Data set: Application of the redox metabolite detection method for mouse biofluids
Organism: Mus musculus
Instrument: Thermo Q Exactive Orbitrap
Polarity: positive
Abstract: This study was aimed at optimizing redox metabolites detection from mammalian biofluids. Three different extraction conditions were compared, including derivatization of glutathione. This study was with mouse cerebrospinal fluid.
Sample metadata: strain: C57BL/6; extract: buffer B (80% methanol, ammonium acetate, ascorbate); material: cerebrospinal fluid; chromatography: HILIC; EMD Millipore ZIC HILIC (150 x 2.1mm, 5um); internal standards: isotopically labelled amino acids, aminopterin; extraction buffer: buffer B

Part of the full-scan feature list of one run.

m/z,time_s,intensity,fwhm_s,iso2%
339.264,1107,9.7e4,151,-
128.953,1115,1.0e6,9,-
273.960,1119,1.2e5,180,-
114.091,1128,5.0e5,15,-
219.983,1128,9.3e4,146,-
128.953,1130,1.3e6,17,-
296.925,1135,2.2e5,154,-
128.953,1139,2.3e6,8,-
186.944,1139,1.0e5,62,-
218.949,1142,1.7e5,42,-
144.927,1142,1.5e5,72,-
362.897,1144,1.1e5,41,-
202.921,1145,2.5e5,65,-
268.893,1145,1.1e5,23,-
242.914,1145,9.2e4,20,-
140.971,1150,2.0e5,92,-
308.885,1150,1.3e5,18,-
414.849,1150,1.1e5,17,-
374.856,1150,1.1e5,17,-
226.936,1150,8.3e4,29,-
114.091,1151,5.3e5,23,-
180.964,1151,2.0e5,77,-
286.928,1151,1.1e5,29,-
484.895,1151,1.0e5,48,-
128.953,1156,9.4e6,12,-
168.946,1162,1.6e6,17,-
826.738,1163,1.6e5,48,-
128.947,1163,1.1e5,20,-
928.757,1163,9.5e4,42,-
550.837,1163,9.3e4,41,-
583.810,1165,1.2e5,38,-
687.800,1165,1.2e5,41,-
791.792,1165,1.1e5,42,-
833.784,1165,1.0e5,41,-
870.701,1165,8.8e4,47,-
866.756,1166,8.6e4,47,-
420.866,1168,1.6e5,51,-
234.077,1168,1.2e5,63,-
658.773,1169,4.5e5,50,-
667.792,1169,1.1e5,42,-
711.755,1169,8.7e4,44,-
592.802,1171,3.5e5,51,-
782.773,1171,1.6e5,47,-
581.837,1172,1.1e5,42,-
603.819,1174,1.1e5,38,-
508.846,1175,3.3e5,47,-
605.791,1175,1.7e5,41,-
751.773,1175,9.2e4,44,-
875.774,1175,8.5e4,41,-
486.838,1177,8.0e5,50,-
636.792,1177,3.7e5,48,-
614.810,1177,3.2e5,47,-
592.828,1177,3.2e5,45,-
570.846,1177,2.0e5,42,-
541.819,1177,1.9e5,50,-
128.948,1177,1.6e5,15,-
760.792,1177,1.5e5,42,-
738.810,1177,1.4e5,38,-
742.756,1177,1.3e5,48,-
623.828,1177,1.0e5,42,-
906.775,1177,1.0e5,45,-
793.765,1177,8.8e4,42,-
340.881,1178,2.1e6,47,-
446.845,1178,1.3e6,50,3
552.810,1178,8.6e5,50,-
208.938,1178,5.0e5,42,-
424.864,1178,4.7e5,45,-
296.917,1178,3.3e5,39,-
314.902,1178,3.2e5,53,-
720.774,1178,2.3e5,48,-
654.828,1178,2.0e5,45,-
486.864,1178,1.8e5,48,-
354.894,1178,1.5e5,53,-
698.764,1178,1.5e5,47,-
665.819,1178,1.3e5,41,-
398.884,1178,1.3e5,50,-
561.828,1178,1.3e5,47,-
707.810,1178,1.2e5,35,-
771.783,1178,1.1e5,24,-
594.801,1178,1.1e5,47,-
855.765,1178,9.7e4,41,-
716.828,1178,8.3e4,45,-
128.953,1180,2.3e7,38,-
234.917,1180,5.1e6,41,1
168.946,1180,2.4e6,21,-
318.899,1180,6.2e5,44,-
114.091,1180,5.7e5,12,-
402.882,1180,4.4e5,45,-
358.892,1180,2.8e5,53,-
676.809,1180,2.5e5,44,-
804.757,1180,1.9e5,50,-
464.882,1180,1.5e5,45,-
749.801,1180,1.2e5,41,-
519.839,1180,1.2e5,44,-
729.792,1180,1.1e5,42,-
466.841,1180,1.1e5,47,-
632.846,1180,1.1e5,39,-
696.819,1180,9.6e4,45,-
612.837,1180,8.9e4,41,-
727.819,1180,8.8e4,23,-
252.928,1181,3.6e5,42,-
698.791,1181,2.6e5,48,-
709.783,1181,1.0e5,44,-
380.899,1181,9.4e4,39,-
380.874,1183,1.5e6,48,-
119.085,1183,1.9e5,213,-
128.958,1183,1.6e5,39,-
499.828,1183,1.5e5,39,-
645.810,1183,9.6e4,42,-
526.883,1183,8.4e4,47,-
274.910,1184,4.0e6,45,2
530.828,1184,3.9e5,48,-
764.737,1184,2.4e5,50,-
130.958,1184,1.7e5,35,-
128.957,1184,1.5e5,15,-
844.773,1184,1.4e5,45,-
822.792,1184,1.2e5,38,-
634.819,1184,1.2e5,44,-
656.801,1184,1.2e5,39,-
802.783,1184,1.1e5,44,-
128.960,1184,8.4e4,35,-
813.774,1186,1.1e5,41,-
718.801,1186,1.1e5,39,-
157.083,1186,1.0e5,38,-
128.949,1187,1.2e5,17,-
824.766,1187,8.7e4,35,-
625.785,1189,1.3e5,35,-
886.765,1189,9.4e4,39,-
114.091,1193,5.2e5,11,-
356.855,1210,1.7e5,18,-
462.819,1210,1.2e5,15,-
290.884,1211,3.0e5,23,-
396.848,1211,1.5e5,18,-
136.062,1213,1.4e5,6,-
144.927,1216,1.5e6,12,-
250.891,1216,3.7e5,24,-
184.920,1217,2.0e5,41,-
372.829,1217,8.3e4,26,-
144.927,1221,1.5e6,35,-
306.858,1222,1.4e5,35,-
146.925,1222,1.1e5,48,-
266.865,1224,1.9e5,36,-
160.901,1231,8.6e5,32,-
176.875,1236,1.8e5,23,-
200.894,1236,1.3e5,32,-
162.899,1237,1.2e5,32,-
282.839,1239,1.0e5,27,-
128.953,1248,7.4e5,9,-
